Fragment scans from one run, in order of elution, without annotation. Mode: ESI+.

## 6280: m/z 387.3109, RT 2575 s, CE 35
135.077=100 151.050=17 133.103=12 119.032=11 137.028=3

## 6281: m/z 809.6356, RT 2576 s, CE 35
792.402=100 379.355=32 629.774=23 741.527=22 292.090=20
519.379=15 328.849=10 791.485=9 697.354=9 480.761=8
698.684=6

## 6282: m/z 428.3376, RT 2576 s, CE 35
341.099=100 388.265=46 411.133=25 387.244=16 383.251=15
408.472=7 393.409=5 255.240=4 195.115=3 201.232=2
420.099=2 375.339=2 275.209=2 398.462=2 406.371=2
162.056=2 326.148=2

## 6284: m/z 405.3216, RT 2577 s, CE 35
387.156=100 341.228=27 355.138=6 342.290=5 388.334=4
359.220=3 369.291=3 403.282=3 360.219=2 372.967=2

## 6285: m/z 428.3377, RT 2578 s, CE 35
387.249=100 410.225=62 365.138=22 382.353=13 411.151=12
396.909=10 361.029=9 419.042=8 383.092=8 393.338=8
327.371=7 341.150=5 379.294=5 392.257=4 314.166=4
226.249=4 339.184=4 152.938=4 316.260=4 354.888=3
233.215=3 411.957=3 400.374=3 307.276=2 308.266=2
128.874=2 169.857=2

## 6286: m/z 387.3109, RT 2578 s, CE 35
135.081=100 151.106=15 133.068=12 119.054=11 137.115=3

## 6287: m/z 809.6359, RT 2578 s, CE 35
493.435=100 776.201=99 722.550=73 761.320=66 630.115=56
635.210=41 529.346=39 418.510=32 744.297=31 311.203=31
774.286=29 345.079=25 753.808=25 640.503=17 347.247=17
290.798=14 602.266=9

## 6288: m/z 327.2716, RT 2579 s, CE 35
309.311=100 249.241=8 227.110=7 213.147=6 291.292=4
199.135=3 129.148=2

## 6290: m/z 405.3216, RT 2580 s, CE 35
387.147=100 341.174=36 358.952=10 342.200=8 355.283=7
388.234=5 360.121=4 372.955=3 403.368=2 369.411=2
368.692=2 365.243=2

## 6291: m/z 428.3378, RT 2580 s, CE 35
387.292=100 404.760=52 410.105=21 403.974=18 365.088=7
396.874=4 392.940=4 347.205=4 321.069=3 383.401=3
340.718=3 329.228=3 319.082=2 205.158=2 382.377=2
412.063=2 381.384=2 368.319=2

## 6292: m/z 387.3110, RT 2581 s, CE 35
135.092=100 151.071=17 119.051=12 133.061=12 137.105=2

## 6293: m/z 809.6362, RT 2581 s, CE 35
616.479=100 688.525=54 743.487=44 750.277=25 262.093=24
469.441=18 538.810=16 664.345=16 337.374=15 610.706=15
370.051=14 766.296=13 792.900=10

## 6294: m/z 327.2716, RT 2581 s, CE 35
309.240=100 249.240=9 213.225=6 143.149=4 227.174=4
291.363=3 281.246=3 129.064=3 155.138=3 183.124=2
141.185=2

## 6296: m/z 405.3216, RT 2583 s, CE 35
387.179=100 341.206=43 342.253=13 358.989=12 355.062=11
388.320=5 369.046=5 365.223=4 343.162=3 373.019=3
356.300=3 360.083=3 265.276=2 374.118=2 357.168=2

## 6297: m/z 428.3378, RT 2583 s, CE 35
387.351=100 409.992=10 410.799=7 392.696=5 403.158=4
382.995=3 397.344=3 423.413=3 411.455=3 348.303=3
323.289=2 381.848=2 335.758=2

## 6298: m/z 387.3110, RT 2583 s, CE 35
135.062=100 151.058=17 119.058=13 133.090=12 137.184=2

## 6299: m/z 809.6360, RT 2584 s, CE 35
792.882=100 749.840=85 593.058=71 698.842=54 736.414=42
634.403=36 410.354=21 474.241=18 539.299=14 308.263=14
710.139=10

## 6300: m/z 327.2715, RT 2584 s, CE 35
309.195=100 249.190=8 213.170=5 227.200=5 291.153=4
143.055=4 129.105=3 155.114=3 199.191=2 281.161=2

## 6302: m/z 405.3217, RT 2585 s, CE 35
387.191=100 341.286=42 342.246=8 359.124=7 355.353=7
388.365=4 394.814=3 369.030=3 365.337=3 358.298=2
360.010=2

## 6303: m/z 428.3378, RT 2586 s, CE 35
387.256=100 404.716=51 410.373=10 383.115=9 403.871=9
379.038=6 402.952=6 268.877=6 411.327=5 365.097=5
382.133=4 406.834=4 371.327=4 425.757=4 418.656=3
311.277=3 396.709=3 327.247=3 340.829=3 161.161=2
195.028=2 212.235=2 364.138=2 392.433=2 334.918=2
274.112=2 423.195=2

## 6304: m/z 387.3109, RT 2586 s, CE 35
135.059=100 151.119=17 119.079=14 133.051=13 137.112=2

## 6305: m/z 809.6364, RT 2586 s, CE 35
792.411=100 484.499=54 722.277=42 793.898=38 750.377=35
625.518=31 488.276=26 365.054=24 772.078=23 550.104=17
662.138=14 652.787=13 698.256=13 539.508=11

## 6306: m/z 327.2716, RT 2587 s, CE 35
309.253=100 249.224=10 227.142=5 213.157=5 281.202=4
291.225=3 128.986=3 267.228=3 199.120=2 155.061=2

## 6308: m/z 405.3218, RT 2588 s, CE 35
387.169=100 341.207=16 342.302=5 388.168=5 355.238=4
359.165=4 372.929=2

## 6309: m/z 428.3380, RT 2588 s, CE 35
387.282=100 410.354=14 411.122=5 378.885=5 338.207=5
397.165=4 226.211=4 409.732=4 392.442=3 186.230=3
381.795=2 347.388=2 398.461=2 261.268=2

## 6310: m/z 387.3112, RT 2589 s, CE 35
135.080=100 150.991=17 119.068=12 133.163=12 137.056=2

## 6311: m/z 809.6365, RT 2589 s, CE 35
596.174=100 514.435=93 767.195=92 782.020=90 531.165=64
295.111=58 405.872=57 578.266=47 493.495=45 598.281=35
742.985=32 502.903=30 556.327=19 358.381=16

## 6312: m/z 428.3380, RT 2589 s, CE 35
341.150=100 411.152=23 388.329=20 405.905=17 387.208=15
383.286=13 404.972=9 410.292=5 281.291=3 271.184=2
380.143=2 381.009=2

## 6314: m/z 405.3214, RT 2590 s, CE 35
387.202=100 341.255=27 342.215=10 359.077=7 355.050=6
388.206=5 394.674=3 369.295=2 372.945=2 361.409=2

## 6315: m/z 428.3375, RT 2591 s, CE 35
387.362=100 404.844=45 404.048=20 386.754=19 409.895=6
382.197=6 392.373=4 351.207=3 283.980=3 379.071=3
383.084=3 328.257=2 341.187=2 174.197=2 397.295=2

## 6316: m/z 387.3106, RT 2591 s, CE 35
135.054=100 151.011=16 119.086=13 133.127=12 137.078=2

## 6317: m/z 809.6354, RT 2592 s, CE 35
672.309=100 750.733=89 712.294=86 667.553=75 491.447=75
711.394=73 613.465=72 735.405=59 536.169=58 722.370=42
311.908=42 420.341=40 683.596=21 726.276=15

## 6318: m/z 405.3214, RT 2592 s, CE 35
388.364=100 343.150=58 357.042=36 365.213=36 374.972=33
324.957=20 383.025=17 371.195=13 389.465=12 191.199=6
346.196=6 285.349=5 364.099=5 196.016=5 322.768=5
199.906=5 329.342=5 308.243=4 165.182=4 177.212=4
227.160=4 225.989=4 296.746=4 370.075=4 290.250=4
288.253=4 152.939=4 209.168=3

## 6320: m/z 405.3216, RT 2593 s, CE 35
387.211=100 341.196=28 342.159=6 358.942=6 388.382=5
355.229=5 385.801=3 368.413=2

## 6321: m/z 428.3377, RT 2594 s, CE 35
387.280=100 404.854=52 410.038=17 403.973=15 411.096=15
365.202=11 397.068=9 393.002=9 386.660=8 412.135=7
341.220=6 368.303=6 370.369=5 269.204=4 309.368=4
397.783=4 383.180=3 378.711=3 163.181=3 307.308=3
402.290=3 165.051=3 335.106=2 310.111=2 327.184=2

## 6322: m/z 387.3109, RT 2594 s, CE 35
135.048=100 151.054=17 119.071=13 133.060=12

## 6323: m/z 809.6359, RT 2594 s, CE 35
792.741=100 774.210=76 548.935=57 698.743=53 469.332=36
700.602=36 536.618=34 757.636=29 589.383=27 485.452=25
729.175=23 712.325=18 715.459=17 436.208=17 683.441=15
365.234=13 720.751=13 680.576=12 491.322=9

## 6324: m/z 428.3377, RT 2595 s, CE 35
341.137=100 388.228=35 411.257=23 387.226=22 405.784=18
404.786=17 383.185=12 358.189=12 384.115=6 369.141=4
409.268=4 342.112=4 356.917=3 380.191=3 311.321=3
371.290=3 337.313=2 397.068=2 355.249=2

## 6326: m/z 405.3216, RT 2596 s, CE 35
387.334=100 341.196=46 359.038=16 342.195=15 355.166=10
388.124=7 365.268=6 372.822=6 360.179=5 358.395=4
356.043=4 155.096=3 369.181=3 375.119=3 357.124=2
352.182=2 343.299=2 361.193=2

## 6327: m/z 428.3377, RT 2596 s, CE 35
387.227=100 404.969=37 404.029=12 411.194=11 365.180=11
410.096=10 383.458=5 379.117=5 391.908=4 389.727=4
194.995=4 409.018=3 316.001=2

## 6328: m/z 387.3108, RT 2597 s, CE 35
135.059=100 151.061=17 119.068=15 133.059=13 137.134=2

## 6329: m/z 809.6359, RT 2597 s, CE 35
792.576=100 774.160=81 736.295=68 771.835=48 552.373=45
793.615=40 711.184=37 416.362=26 578.139=17

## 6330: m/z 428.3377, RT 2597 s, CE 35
341.061=100 411.068=25 383.402=22 388.397=11 358.375=10
404.920=7 406.017=7 398.268=5 393.349=4 341.687=3
207.215=3 412.163=3 299.299=2 386.673=2

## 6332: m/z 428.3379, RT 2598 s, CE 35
387.248=100 341.076=6 403.453=3

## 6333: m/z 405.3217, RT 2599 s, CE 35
387.191=100 342.203=74 388.297=42 365.008=18 359.950=14
356.318=13 286.297=13 368.120=12 396.330=11 359.168=9
329.298=9 347.206=8 275.251=8 327.306=8 321.783=8
214.072=8 311.234=6 349.172=6 369.113=6 137.168=6
379.174=6 219.142=5 383.033=5 192.115=4 370.128=4
155.157=4 255.062=4 385.282=4

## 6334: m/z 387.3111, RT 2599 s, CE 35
135.080=100 151.108=16 119.012=12 133.125=12 137.113=2

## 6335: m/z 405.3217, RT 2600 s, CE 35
389.473=100 388.322=95 365.293=69 343.190=60 361.278=37
375.095=27 356.821=25 360.424=22 334.275=18 250.258=18
370.358=16 371.183=14 194.045=12 350.017=12 281.008=11
382.835=11 192.855=10 364.367=10 368.407=10 159.123=10
229.109=9 239.948=9 294.247=8 299.213=8 324.829=8
213.013=7 346.329=6 187.154=6

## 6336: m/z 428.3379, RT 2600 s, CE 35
341.064=100 388.290=45 411.203=28 404.746=15 405.496=15
387.249=14 406.152=5 342.028=5 297.107=3 420.518=3
313.209=3 223.184=3 285.161=3 413.029=3 381.801=3
181.208=2

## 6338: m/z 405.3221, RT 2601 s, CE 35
387.292=100 341.203=32 386.680=28 358.925=8 342.258=5
388.369=5 355.181=5 394.444=3 368.857=3 365.299=3
356.117=2 384.658=2

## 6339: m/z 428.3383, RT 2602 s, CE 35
387.126=100 404.795=64 410.347=19 403.807=8 383.337=6
316.007=5 392.411=4 347.134=3 379.199=3 381.651=3
396.694=3 352.713=3 393.319=3 365.151=3 411.038=3
368.113=2 418.808=2 397.397=2 301.997=2 341.136=2

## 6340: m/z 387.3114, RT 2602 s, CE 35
135.030=100 151.139=17 119.051=13 133.131=12 137.104=2

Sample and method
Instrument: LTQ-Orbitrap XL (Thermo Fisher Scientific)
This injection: blank or medium control
Dataset: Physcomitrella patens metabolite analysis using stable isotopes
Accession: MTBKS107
